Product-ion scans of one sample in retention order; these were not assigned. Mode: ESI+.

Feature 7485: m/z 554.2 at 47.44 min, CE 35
- very strong: 371.0 536.3
- strong: 535.5 519.0
- medium: 355.2 518.0 509.2 554.1 311.4 508.1
- weak: 473.4 537.2 423.7 522.7 268.3 213.3 455.3 444.4 494.4 223.2 545.3 491.1 538.2 382.5

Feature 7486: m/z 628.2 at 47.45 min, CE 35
- very strong: 371.0
- strong: 592.6 223.1 444.9 355.1 610.2 609.3
- medium: 207.1 428.9 591.3 267.0 191.1 375.3 391.5
- weak: 296.6 592.0 240.0 605.3 281.0 535.1 225.2 350.4 388.3 372.7 297.2 528.8 581.3

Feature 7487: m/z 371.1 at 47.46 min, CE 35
- very strong: 355.1

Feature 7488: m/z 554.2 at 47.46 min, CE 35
- very strong: 537.3 371.9 536.5 371.0
- strong: 509.2 520.1 519.4 491.2 473.2
- medium: 311.6 437.8 510.4 381.4 356.0 213.1 495.5 298.5 279.1 265.4 513.6 239.1 538.0 464.1 468.6 492.5 529.5 554.4 177.1

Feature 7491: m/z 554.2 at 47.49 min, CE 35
- very strong: 371.0 536.3
- strong: 518.9 535.4
- medium: 355.0 537.3 534.6 491.2 509.3 223.1
- weak: 281.2 494.4 417.5 453.6 315.0 297.1 508.1 301.0 554.5 276.2 479.3 333.5 407.3

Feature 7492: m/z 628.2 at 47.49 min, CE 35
- very strong: 371.0
- strong: 355.1 592.6 445.0 223.2 609.7 207.2
- medium: 610.6 267.1 429.0 608.8 191.1 297.0 591.4 375.2 388.6 240.4 341.2
- weak: 488.3 307.5 546.4 281.3 225.1 583.3 392.1 321.4 374.3

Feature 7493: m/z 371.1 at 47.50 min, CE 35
- very strong: 355.1

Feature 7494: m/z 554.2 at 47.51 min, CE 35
- very strong: 372.0 537.4
- strong: 371.1 536.6 520.0 519.3
- medium: 491.3 535.9 473.8 509.5 492.2 223.1 484.5 523.3 540.2 497.3 313.4 455.0
- weak: 395.5 298.2 474.5 423.5 311.6 356.3 282.2 414.8 510.3 207.1

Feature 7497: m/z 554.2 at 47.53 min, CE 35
- very strong: 536.1 371.0
- strong: 518.7 535.1
- medium: 509.3 508.2 490.5 537.2 533.6 491.5 275.5 512.8
- weak: 429.2 203.2 480.7 471.0 489.3 355.3 360.4 392.9 350.6 382.6 273.3

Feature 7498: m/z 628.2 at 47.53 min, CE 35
- very strong: 371.1
- strong: 355.2 592.8 445.1 223.0 610.2 609.3 444.5 207.1
- medium: 591.7 267.1 429.2 388.3 240.4 611.2 296.9 307.4 320.4
- weak: 375.3 564.3 281.2 607.9 319.3 498.2 374.3 586.8 299.2 431.4

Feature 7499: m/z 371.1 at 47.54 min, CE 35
- very strong: 355.1

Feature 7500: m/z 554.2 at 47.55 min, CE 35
- very strong: 372.1 537.3
- strong: 519.8 371.0 536.7
- medium: 508.9 509.5 518.5 473.2 361.3 510.3 311.3 497.5 459.3 491.4 427.5 403.4 383.5 273.4 492.1 293.2
- weak: 428.3 535.7 471.3 397.4 443.4 255.7 346.1

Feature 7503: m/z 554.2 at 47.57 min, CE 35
- very strong: 371.0
- strong: 536.5 535.6 518.9
- medium: 509.6 518.0 491.2 508.7 537.8
- weak: 526.8 480.7 441.4 355.2 554.4 223.2 472.5 512.9 469.4 302.4 444.3 545.3

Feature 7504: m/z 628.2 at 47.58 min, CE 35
- very strong: 371.0
- strong: 355.1 444.9 223.1 592.8 207.2 609.8
- medium: 609.1 592.2 610.4 267.1 429.3 297.0 307.5 591.5 224.9 191.0
- weak: 281.3 240.5 388.7 582.1 374.1 341.1 309.5 524.1 319.3 375.2 423.1

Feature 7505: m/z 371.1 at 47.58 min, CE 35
- very strong: 355.1

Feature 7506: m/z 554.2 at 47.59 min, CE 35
- very strong: 537.1 372.0
- strong: 519.8 370.9 536.0 509.1 497.5
- medium: 355.9 535.2 510.4 298.2 538.1 403.0 315.6 491.0 514.1 427.5 439.0 355.2 419.2 495.1 439.9 430.9 463.7 429.5 327.4 473.6 307.3

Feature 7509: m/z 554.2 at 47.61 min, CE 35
- very strong: 371.0
- strong: 536.4 518.8 535.4
- medium: 491.3 355.2 508.3
- weak: 490.2 296.8 412.9 315.1 537.3 410.3

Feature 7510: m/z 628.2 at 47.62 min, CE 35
- very strong: 371.1 355.1
- strong: 445.0 610.1 592.7 223.1 207.1 609.2
- medium: 370.4 592.1 267.1 429.0 240.5 191.1 591.2 297.0
- weak: 307.4 281.2 322.2 547.3 388.6 375.4 347.5 341.2 498.4 251.2 619.1 421.6

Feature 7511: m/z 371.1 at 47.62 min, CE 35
- very strong: 355.1

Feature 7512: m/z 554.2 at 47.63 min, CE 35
- very strong: 372.0 371.0 536.6
- strong: 537.5 520.0
- medium: 519.3 356.1 535.5 473.5 492.3 509.5 491.1 538.5 480.4 513.0 335.5 296.9 302.5 408.3 518.3 412.5 282.1 321.4 197.4 407.4
- weak: 465.6 532.0 374.6

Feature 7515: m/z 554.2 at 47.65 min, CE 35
- very strong: 371.0 536.3
- strong: 535.3 518.9
- medium: 518.3 537.4 534.2
- weak: 503.1 355.1 407.6 493.2 545.0 311.4 283.4 491.2 508.8 184.2 505.1 445.3 335.8 463.4 509.5 507.7

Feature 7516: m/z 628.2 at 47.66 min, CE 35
- very strong: 370.9
- strong: 355.1 445.1 223.2 609.9 592.9 592.1 609.1
- medium: 207.1 267.1 610.7 191.1 307.5 296.6 444.4 429.0
- weak: 375.1 319.5 388.5 321.4 309.5 340.9 576.9 393.3 374.0 549.4 320.6 563.7

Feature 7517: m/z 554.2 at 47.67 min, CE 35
- very strong: 372.0 537.3 536.2
- strong: 371.0 509.2 519.9 473.5 491.2 535.0
- medium: 519.2 373.3 403.1 538.3 518.2 510.3 546.2 427.3 341.4 523.4 497.4 327.2 474.5 241.3 508.4 405.5 526.9 484.5 356.1

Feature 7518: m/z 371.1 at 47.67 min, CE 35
- very strong: 355.1

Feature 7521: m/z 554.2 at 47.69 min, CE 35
- very strong: 371.1
- strong: 535.7 536.4 519.0 534.7 370.4
- medium: 355.1 509.1 508.3 526.1 472.9 491.2
- weak: 298.5 518.4 476.2 438.8 307.3 277.4 382.4

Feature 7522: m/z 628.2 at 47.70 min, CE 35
- very strong: 371.1
- strong: 355.2 444.9 592.8 223.1 610.3 609.3 207.1 370.4
- medium: 267.1 191.1 375.3 591.3 374.1 225.0 281.3 429.0 320.3 240.0
- weak: 388.7 307.4 354.5 582.2 581.1 297.0 319.3 547.4 583.5

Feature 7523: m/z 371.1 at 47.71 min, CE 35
- very strong: 355.1

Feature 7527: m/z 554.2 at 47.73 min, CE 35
- very strong: 371.0 536.0
- strong: 518.8
- medium: 535.0 491.3 536.9 509.4 507.7
- weak: 533.2 513.0 314.4 477.7 355.0 482.5 523.9 256.1 407.1 429.3 410.8

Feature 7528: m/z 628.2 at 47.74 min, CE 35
- very strong: 370.9
- strong: 355.1 592.7 444.9 223.1 609.7 610.4 207.1
- medium: 429.0 591.7 267.1 191.1 608.7 307.4 374.7 297.0 240.9
- weak: 582.4 611.3 281.1 388.3 576.5 581.2 375.5 309.4 587.0 347.4

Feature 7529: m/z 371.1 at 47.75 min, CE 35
- very strong: 355.1

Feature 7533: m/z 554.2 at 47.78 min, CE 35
- very strong: 371.0
- strong: 536.4 518.8 535.6
- medium: 370.4 355.1 491.1 508.8
- weak: 314.9 227.3 508.1 534.7 490.0 444.6 473.3 197.2 222.8 381.4 418.7

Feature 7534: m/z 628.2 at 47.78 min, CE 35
- very strong: 371.0
- strong: 592.6 355.1 445.1 223.2 610.1 609.2
- medium: 207.1 444.5 429.1 610.8 267.0 591.6 297.0 281.0 285.0 388.7
- weak: 547.0 225.1 321.4 599.5 375.2 307.4 392.9 564.3 240.8 374.2 322.7

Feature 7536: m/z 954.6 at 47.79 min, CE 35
- very strong: 613.5
- medium: 595.6 335.3 937.3 915.7 757.4 355.2 659.5 935.7 908.6 469.5 341.2 447.1 428.8 413.1 653.8 700.9 475.6 353.6 721.5 520.1 697.4 918.3
- weak: 499.4 916.7 517.7 923.2 926.6

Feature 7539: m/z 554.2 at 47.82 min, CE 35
- very strong: 371.0 536.3
- strong: 518.8 535.1
- medium: 491.4 508.3 355.1 509.0 507.4 534.0 505.5
- weak: 281.2 279.3 227.1 298.4 285.3 422.0 537.0 411.3 473.2 481.3 383.8 184.3 458.8 492.7

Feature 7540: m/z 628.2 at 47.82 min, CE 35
- very strong: 371.0
- strong: 355.1 445.0 223.2 592.9 609.5 207.1 610.3
- medium: 592.2 267.1 296.9 429.1 608.8 222.6 307.3
- weak: 281.1 191.0 225.0 375.2 392.6 240.1 388.4 591.2 241.0 285.0 320.3 209.0 576.7

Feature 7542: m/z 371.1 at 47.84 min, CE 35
- very strong: 355.0

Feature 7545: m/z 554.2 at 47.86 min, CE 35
- very strong: 371.0
- strong: 536.5 535.8 518.9
- medium: 354.9 184.1 491.5 509.2 490.9 534.5 270.5
- weak: 554.3 521.6 227.4 433.3 311.5 495.4 493.9 489.7 309.2 548.1 537.4

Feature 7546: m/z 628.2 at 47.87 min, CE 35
- very strong: 371.0 355.2
- strong: 592.7 444.9 223.1 207.1 610.2 609.4
- medium: 267.1 428.8 191.1 307.4 297.0 281.2 564.5 375.4
- weak: 321.3 592.0 591.2 393.0 582.5 608.5 240.4 308.9 341.3 225.1 374.4 209.0

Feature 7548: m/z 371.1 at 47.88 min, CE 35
- very strong: 355.1

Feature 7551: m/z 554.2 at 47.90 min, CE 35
- very strong: 371.0
- strong: 536.5 535.6 518.9
- medium: 491.3 355.1 534.4
- weak: 509.1 298.4 537.4 508.1 223.1 545.3 181.5 379.7 490.1

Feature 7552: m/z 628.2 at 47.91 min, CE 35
- very strong: 371.1 355.2
- strong: 444.9 592.7 223.1 609.9 207.2
- medium: 592.0 609.2 610.5 267.1 370.4 429.2 191.1 375.2 307.4
- weak: 297.0 388.5 591.2 608.3 240.0 321.3 309.5 374.3 611.2 314.9 281.2 567.3

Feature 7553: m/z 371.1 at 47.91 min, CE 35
- very strong: 355.1

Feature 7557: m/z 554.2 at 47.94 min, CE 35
- very strong: 371.0 536.2
- strong: 535.3 518.9
- medium: 518.0 491.0 537.2 472.8 295.4 509.3 370.2 355.1
- weak: 253.2 433.2 223.3 508.2 250.1 436.4 545.2 184.2 285.7 450.8 487.2 403.1 525.2 441.6 427.4 432.4

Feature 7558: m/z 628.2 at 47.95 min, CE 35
- very strong: 371.0
- strong: 592.7 355.2 444.9 223.2 610.2 609.3 207.2
- medium: 267.2 191.1 429.2 321.5 281.2 297.1
- weak: 284.6 591.3 388.6 472.2 392.8 309.4 307.5 240.7 582.2 565.2 375.3 611.1

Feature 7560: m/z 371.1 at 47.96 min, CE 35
- very strong: 355.1

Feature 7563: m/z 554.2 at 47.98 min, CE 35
- very strong: 371.0 536.2
- strong: 535.3 518.6
- medium: 508.4 537.2 355.1 491.4 517.8 473.3 509.3 184.2 227.3
- weak: 494.3 297.4 479.4 490.2 393.0 447.6 519.3 301.2 312.2 334.9 495.5

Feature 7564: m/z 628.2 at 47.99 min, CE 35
- very strong: 371.0 355.2
- strong: 445.0 223.1 592.8 609.4 207.2 610.3
- medium: 267.0 592.0 297.1 429.1 321.4 375.3 191.0 281.1
- weak: 388.5 307.4 608.3 225.0 374.1 582.3 393.3 581.3 570.4 240.8

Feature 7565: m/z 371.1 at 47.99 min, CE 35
- very strong: 355.1

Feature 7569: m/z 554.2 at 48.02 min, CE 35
- very strong: 371.0
- strong: 536.4 519.0 535.6
- medium: 227.2 534.8 545.6 355.2 509.1
- weak: 505.3 507.8 518.4 462.5 325.1 491.5 425.5 480.3 517.2 490.6 538.6 473.3 511.1 508.4 359.3 213.3

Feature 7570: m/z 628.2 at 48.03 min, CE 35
- very strong: 370.9
- strong: 355.2 444.9 223.0 592.8 610.1 207.1
- medium: 592.1 267.1 609.4 321.5 297.1 191.1 429.0 388.6
- weak: 307.5 375.2 281.2 240.1 393.2 608.7 225.0 582.3 486.6 587.0 373.6 576.7

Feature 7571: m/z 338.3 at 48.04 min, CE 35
- very strong: 322.3 304.4
- strong: 321.3
- medium: 303.3 280.3 255.3 241.4 269.3 163.3 227.2 210.2
- weak: 283.4 164.3 212.3 240.4 149.1 170.1 297.2 135.2 213.3 268.3 252.2 184.2 254.3 125.1 185.2 136.2 206.3

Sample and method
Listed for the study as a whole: Physcomitrium patens, blank sample
Instrument: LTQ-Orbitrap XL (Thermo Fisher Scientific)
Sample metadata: tissue: gametophore; organism: Physcomitrium patens; strain: Gransden
Data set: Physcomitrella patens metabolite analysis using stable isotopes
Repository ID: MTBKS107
